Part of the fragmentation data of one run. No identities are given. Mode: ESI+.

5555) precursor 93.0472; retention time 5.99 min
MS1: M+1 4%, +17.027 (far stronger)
# 50-100%
66.0350 93.0460
# 20-50%
46.9423 49.0590 51.0254 52.0220 53.9121 55.9631 57.9207 60.0262 61.0672 73.0037 74.9851 82.0288

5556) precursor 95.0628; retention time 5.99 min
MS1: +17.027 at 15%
# 50-100%
40.9111 41.0415 54.0381 68.0510 95.0645
# 20-50%
42.0342 43.9648 45.9301 52.8964 53.0058 55.0427 56.9620 58.9477 67.0427

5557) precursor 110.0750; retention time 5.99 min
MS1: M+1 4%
# 50-100%
56.0514 83.0617
# 20-50%
66.0350 81.0453 82.0542 93.0447
# 5-20%
42.0333 49.0600 54.0339 69.0470 110.0747
# 0-5%
46.0378

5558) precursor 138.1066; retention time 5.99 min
# 50-100%
56.0503 83.0630 93.0474 95.0645
# 20-50%
66.0350 68.0499 82.0555
# 5-20%
42.9558 45.9225 54.0360 81.0453 94.0655 109.9391 110.0703

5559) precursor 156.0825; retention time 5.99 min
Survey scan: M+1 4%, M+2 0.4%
# 50-100%
83.0630 110.0747
# 20-50%
93.0474
# 5-20%
56.0514 81.0478 82.0542 95.0632
# 0-5%
68.0510

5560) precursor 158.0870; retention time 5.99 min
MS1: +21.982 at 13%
# 50-100%
83.0617 110.0747
# 20-50%
82.0555 93.0460
# 5-20%
56.0493 68.0510 70.0668 81.0478 95.0632
# 0-5%
111.0752 112.0847

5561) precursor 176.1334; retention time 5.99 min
# 50-100%
55.0542 60.0806 70.0691 71.0738 116.1137
# 20-50%
43.0185 45.0344 56.0567 57.0352 58.0673 89.0262 96.0427 110.0718 176.1322

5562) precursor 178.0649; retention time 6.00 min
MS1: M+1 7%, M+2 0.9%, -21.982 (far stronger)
# 50-100%
60.0828 102.0946 133.0417 135.1067
# 20-50%
40.9156 45.0382 64.0190 68.0510 69.0225 74.0292 83.0579 88.0266 88.9016 89.0103

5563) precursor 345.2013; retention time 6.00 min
# 50-100%
70.0656 100.0558 110.0703 114.0588 116.0758 156.0832 158.1018 173.0996 177.0324 191.0429 198.0939 215.1235 303.2021
# 20-50%
56.8995

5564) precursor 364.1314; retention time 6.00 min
# 50-100%
114.0408 217.0717
# 20-50%
115.0229 132.0547
# 5-20%
49.0452 74.0038 84.0432 88.0213 102.0634 130.0565 171.0625 218.0584 226.0602 243.0481

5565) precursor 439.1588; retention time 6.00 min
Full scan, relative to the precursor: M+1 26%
# 50-100%
71.9342 156.0815 159.8365 183.1864 191.8538 208.2331 217.0779 277.0986 282.0308 290.3064 302.2461 345.0887 346.3900 377.8654

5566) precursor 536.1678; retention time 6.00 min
# 50-100%
200.0490 281.0593 368.1081
# 20-50%
147.0696 191.0448 341.0254 390.1033 415.0498 503.1283 536.1699
# 5-20%
125.0585 359.1173 381.1041 439.1570

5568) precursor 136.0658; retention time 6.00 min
# 50-100%
119.0395 136.0673
# 20-50%
109.0171
# 5-20%
41.0145 43.9657 44.9760 65.0135 67.0346 77.0176 81.0200 82.0453 91.0572 92.0294 94.0437

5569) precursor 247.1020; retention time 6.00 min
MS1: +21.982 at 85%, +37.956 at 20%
# 50-100%
44.0496 74.0256 84.0470 86.0664 88.0424 136.0689
# 20-50%
114.0588 116.0758 119.0441 134.0421
# 5-20%
43.0563 65.0123 70.0279 72.0833

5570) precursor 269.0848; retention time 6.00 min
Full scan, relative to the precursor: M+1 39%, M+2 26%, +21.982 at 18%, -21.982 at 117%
# 50-100%
81.0465 110.0718 122.0778 124.0875
# 20-50%
67.0623 84.0470 85.0576 88.0450 111.0101 114.0003 119.0288 123.0580 125.0129 130.0501

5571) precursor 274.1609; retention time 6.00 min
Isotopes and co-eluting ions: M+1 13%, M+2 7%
# 50-100%
70.0668
# 20-50%
112.0891 116.0758 158.0930
# 5-20%
44.0505 60.0578 100.0474 106.0732 114.1038 115.0907 120.0845 121.0335 130.1014 175.1228

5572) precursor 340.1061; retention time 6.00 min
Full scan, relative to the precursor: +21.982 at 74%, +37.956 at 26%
# 50-100%
141.0414 185.0285 203.0317
# 20-50%
70.0679 71.9151 78.9799 98.9567 112.0847 124.0108 130.8543 136.0656 168.1524 172.1469 173.9976

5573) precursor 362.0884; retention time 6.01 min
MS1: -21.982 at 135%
# 50-100%
147.0833 216.0211 229.0728 287.0827 316.1507 362.0850
# 20-50%
62.0596 70.0691 86.1003 87.0614 96.9095 97.0327 107.0859 124.9092

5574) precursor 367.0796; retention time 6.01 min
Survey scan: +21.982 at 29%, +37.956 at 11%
# 50-100%
168.0103 181.9939
# 20-50%
70.0679 213.1267 244.1690
# 5-20%
84.0445 127.0878 154.9808 155.0875 196.0185 250.0742 262.0759 277.0916 323.0927

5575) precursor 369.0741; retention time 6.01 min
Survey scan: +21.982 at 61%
# 50-100%
170.0072 183.9900 200.0510 201.0461
# 20-50%
70.0668 151.0485 156.9694 191.0487 198.0148 236.0681 240.9886 241.1588 252.0628 279.0813

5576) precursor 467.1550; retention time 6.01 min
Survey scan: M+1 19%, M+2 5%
# 50-100%
467.1558
# 5-20%
287.0804
# 0-5%
101.0465 113.9612 147.0901 155.0333 183.9824 191.0410 193.1231 203.0518 229.7965 258.9344 335.1081 449.1411

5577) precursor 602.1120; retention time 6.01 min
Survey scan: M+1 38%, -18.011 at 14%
# 50-100%
467.1649
# 20-50%
428.0630
# 5-20%
85.8774 116.1198 125.0113 136.0656 191.0487 200.0451 217.0117 253.1304 276.8507 278.0094 407.2448 408.2437

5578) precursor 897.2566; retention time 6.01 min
# 50-100%
665.0915 713.1667
# 20-50%
127.1289 195.0909 207.0181 220.8168 237.0646 246.7340 295.2697 322.7998 360.4155 382.0869 428.0659 448.9803

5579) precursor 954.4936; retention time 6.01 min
# 50-100%
954.4896
# 20-50%
91.9108 207.0221 209.9218 211.1228 211.7706 248.8379 307.7487 314.2819 360.9894 470.0307 494.1405 497.7679 524.3257

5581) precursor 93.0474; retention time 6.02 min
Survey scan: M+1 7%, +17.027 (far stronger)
# 50-100%
66.0418 93.0459
# 20-50%
40.0224 45.0287 48.0484 49.0609 51.0253 56.0514 58.0244 59.0318 62.8927 63.8863 72.0438 74.9437

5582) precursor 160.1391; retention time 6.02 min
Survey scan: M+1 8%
# 50-100%
55.0552 60.0817
# 20-50%
59.0502 83.0514 101.0620
# 5-20%
43.0185 44.0505 58.0672
# 0-5%
45.0580 100.0796 160.1368

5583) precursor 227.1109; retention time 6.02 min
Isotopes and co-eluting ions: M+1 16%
# 50-100%
55.0531 60.0817 84.0457 101.0620 110.0732
# 20-50%
59.0502 70.0632 83.0514 97.9930 124.0436 160.1386 186.0295
# 5-20%
44.0514 45.0476

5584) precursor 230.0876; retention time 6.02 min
# 50-100%
58.0662
# 5-20%
70.0702 84.0470
# 0-5%
43.0415 71.0702 142.0545

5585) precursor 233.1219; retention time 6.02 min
# 50-100%
72.0796
# 5-20%
55.0563 102.0619
# 0-5%
56.0514 71.0643 78.0446 85.0316 86.9093 88.0239 96.0577 130.0500 132.0142 132.9540 146.9979

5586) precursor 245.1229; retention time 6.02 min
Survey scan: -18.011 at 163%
# 50-100%
70.0667 84.0444 86.0637 116.0742
# 20-50%
124.0107 132.0707
# 5-20%
56.0503 56.9662 58.0651 96.0150 97.9944 98.9804 142.0378 181.1056

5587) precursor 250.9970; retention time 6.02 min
# 50-100%
223.9856
# 20-50%
196.9699
# 5-20%
51.9348 59.0502 70.0667 84.0470 85.0135 86.0637 98.9818 108.0434 116.0727 124.0139 125.0757 134.0127

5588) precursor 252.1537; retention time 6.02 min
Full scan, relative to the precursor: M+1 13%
# 50-100%
104.1080
# 5-20%
42.9024 45.0363 60.0817 73.0325 82.0274 84.0843 86.1041 98.0667 99.0643 101.0634 132.1063 144.0666 195.0083

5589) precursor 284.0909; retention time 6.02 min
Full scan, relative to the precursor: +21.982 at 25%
# 50-100%
70.0655 85.0277 100.0262
# 20-50%
60.0435 86.0976 104.1123 110.0732 125.0065 130.1301 146.0368 166.0667 187.1160 266.0952
# 5-20%
45.0335

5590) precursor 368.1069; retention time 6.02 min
# 50-100%
200.0489
# 5-20%
70.0690 100.0810 101.0606 118.0876 156.0883 165.9996 168.0156 181.9918 182.9999 191.0525 236.0722 278.0724
# 0-5%
104.1080

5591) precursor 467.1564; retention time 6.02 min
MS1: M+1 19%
# 50-100%
467.1524
# 0-5%
203.0596 216.0106 287.0825 317.1007 321.0168 335.1001 449.1466

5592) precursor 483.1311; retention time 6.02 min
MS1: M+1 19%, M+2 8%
# 50-100%
483.1244
# 20-50%
467.1494
# 5-20%
337.1097
# 0-5%
51.9997 101.9285 130.0580 182.0904 191.0602 201.9517 221.0193 252.1384 314.1122 328.0728 335.1104

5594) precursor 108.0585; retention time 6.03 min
# 50-100%
81.0477
# 5-20%
54.0380
# 0-5%
40.9425 42.0397 42.9577 45.0155 54.9770 57.0076 59.8999 61.0727 61.9921 68.0394 78.9162 94.9562

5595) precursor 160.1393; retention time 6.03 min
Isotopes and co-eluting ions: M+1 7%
# 50-100%
55.0563
# 20-50%
59.0513 60.0828 83.0514 101.0634
# 5-20%
43.0185 58.0662
# 0-5%
44.0496 45.0580 160.1368

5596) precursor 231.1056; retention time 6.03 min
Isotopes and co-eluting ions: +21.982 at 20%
# 50-100%
55.0542 60.0806
# 20-50%
59.0513 83.0514 101.0648
# 5-20%
70.0667 88.0397 116.0727 160.1386
# 0-5%
43.0166 44.0524 51.0123 57.9281 58.0640

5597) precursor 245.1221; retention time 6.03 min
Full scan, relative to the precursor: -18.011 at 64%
# 50-100%
84.0470 86.0637 116.0727 124.0076 132.0691
# 20-50%
56.9662 70.0690 96.0481 114.0407 142.0328 185.0264
# 5-20%
56.0524 57.9944 68.0533

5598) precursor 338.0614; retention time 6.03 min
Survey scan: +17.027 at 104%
# 50-100%
130.0516 131.0520
# 20-50%
84.0470 85.0368 124.0123 182.0847 183.0893 191.0466 192.0444 209.0124 263.0253
# 5-20%
56.0566 59.0631 70.0643

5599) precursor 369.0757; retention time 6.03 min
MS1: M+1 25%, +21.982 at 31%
# 50-100%
170.0071 183.9918
# 20-50%
40.0091 118.9903 131.0487 156.9745 168.8254 168.9953 171.9605 252.0693 266.8248 302.7567 323.0723 325.0836

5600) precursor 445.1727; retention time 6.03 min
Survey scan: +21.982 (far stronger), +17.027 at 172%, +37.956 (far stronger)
# 50-100%
221.0172 258.1161 280.1010 341.0303 361.0265
# 20-50%
63.9683 104.1066 104.8939 115.0439 129.0949 183.1483 186.0602 192.0542 197.9711

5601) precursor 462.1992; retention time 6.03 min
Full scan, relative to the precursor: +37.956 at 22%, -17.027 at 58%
# 50-100%
97.0326 115.0439 133.0529 295.1125 341.0303 402.9873
# 20-50%
73.0313 85.0277 117.0590 145.0568 147.0712 163.0613 229.0832 259.0902

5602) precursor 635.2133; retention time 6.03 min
# 50-100%
191.0428 280.1127
# 20-50%
73.0481 104.1123 133.0545 383.1725 401.2006 402.9844 617.2853
# 5-20%
153.9344 167.0824 173.0163 197.0192 201.0360

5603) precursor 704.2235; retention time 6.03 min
# 50-100%
280.1080 368.1320 527.1771 536.1825
# 20-50%
72.0808 86.0859 185.1335 191.0350 197.0231 200.0489 221.0067 229.0322 258.1071 269.1692

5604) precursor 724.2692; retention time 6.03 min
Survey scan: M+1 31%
# 50-100%
280.1033
# 5-20%
221.0255
# 0-5%
104.1080

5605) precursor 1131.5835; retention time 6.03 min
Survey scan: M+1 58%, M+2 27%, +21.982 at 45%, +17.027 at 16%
# 50-100%
871.4176 984.5328 1131.5922
# 20-50%
280.1057 701.3147
# 5-20%
143.1521 187.8684 221.0276 287.7019 296.0839 378.3515 401.9159 416.8696 417.4580

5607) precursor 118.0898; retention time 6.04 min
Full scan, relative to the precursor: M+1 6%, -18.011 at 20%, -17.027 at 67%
# 50-100%
55.0573 56.0524
# 20-50%
59.0502
# 5-20%
43.0185 58.0673 83.0515
# 0-5%
41.0379 72.0820

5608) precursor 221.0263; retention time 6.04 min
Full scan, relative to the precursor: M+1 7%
# 50-100%
55.0542 56.0503 58.0662
# 20-50%
58.9995 104.1109 184.0624 189.1014
# 5-20%
62.9842 98.9763 105.0408 111.0530 125.0034 132.0482 135.0821

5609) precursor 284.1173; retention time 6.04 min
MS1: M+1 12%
# 50-100%
86.0989 125.0034 166.0667
# 20-50%
101.0437 184.0815 207.0281 266.1091 284.1162
# 5-20%
60.0795 71.0750 98.9875 104.1066 151.0035 236.0982

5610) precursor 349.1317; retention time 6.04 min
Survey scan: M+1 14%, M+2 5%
# 50-100%
84.0457 142.0362 171.0808
# 20-50%
130.0548 170.0310 245.0679
# 5-20%
76.0243 162.0258 179.0538 199.0603 227.0585 229.0706 291.0730 349.1312

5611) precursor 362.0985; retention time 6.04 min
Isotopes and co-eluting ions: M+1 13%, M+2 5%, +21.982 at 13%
# 50-100%
86.0989 285.0124 344.0867
# 20-50%
104.1081 125.0034 166.0685 184.0815 266.1022 266.9971 362.0982
# 5-20%
60.0806 71.0761 179.0219 228.9791

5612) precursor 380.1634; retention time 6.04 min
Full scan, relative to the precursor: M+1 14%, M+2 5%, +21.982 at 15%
# 50-100%
130.0548 131.0536 162.0240 234.0899 362.0929
# 20-50%
84.0431 86.0989 166.0649 184.0777 285.0100 344.0841
# 5-20%
104.1109 116.0168 266.1137

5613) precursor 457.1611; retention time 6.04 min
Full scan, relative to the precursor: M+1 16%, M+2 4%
# 50-100%
104.1095 280.1081
# 20-50%
198.9849 200.0509 221.0298
# 5-20%
45.0090 63.9257 113.8697 123.8496 126.0884 138.9313 148.0837 234.0878 258.1230

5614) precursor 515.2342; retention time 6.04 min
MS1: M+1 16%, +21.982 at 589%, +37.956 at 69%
# 50-100%
258.1208
# 20-50%
104.1095

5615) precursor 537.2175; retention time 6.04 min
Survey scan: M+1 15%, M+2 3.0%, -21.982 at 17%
# 50-100%
280.1034
# 5-20%
104.1095 221.0277
# 0-5%
537.2148

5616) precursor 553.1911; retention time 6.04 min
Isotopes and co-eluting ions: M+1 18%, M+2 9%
# 50-100%
296.0767
# 20-50%
280.1011
# 5-20%
104.1095 236.9996
# 0-5%
221.0277

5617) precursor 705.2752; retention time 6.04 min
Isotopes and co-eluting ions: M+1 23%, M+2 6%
# 50-100%
448.1615 537.2148 705.2731
# 20-50%
280.1058 296.0767
# 5-20%
104.1081 456.0954 545.1758
# 0-5%
361.2216

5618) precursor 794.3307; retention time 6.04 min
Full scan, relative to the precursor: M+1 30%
# 50-100%
537.2181 794.3328
# 5-20%
280.1011
# 0-5%
104.1109

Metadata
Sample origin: Homo sapiens
Acquired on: ABI Sciex 6600 TripleTOF
Strain: MCF-7
Material: breast cancer cells
Genotype: wild type
Run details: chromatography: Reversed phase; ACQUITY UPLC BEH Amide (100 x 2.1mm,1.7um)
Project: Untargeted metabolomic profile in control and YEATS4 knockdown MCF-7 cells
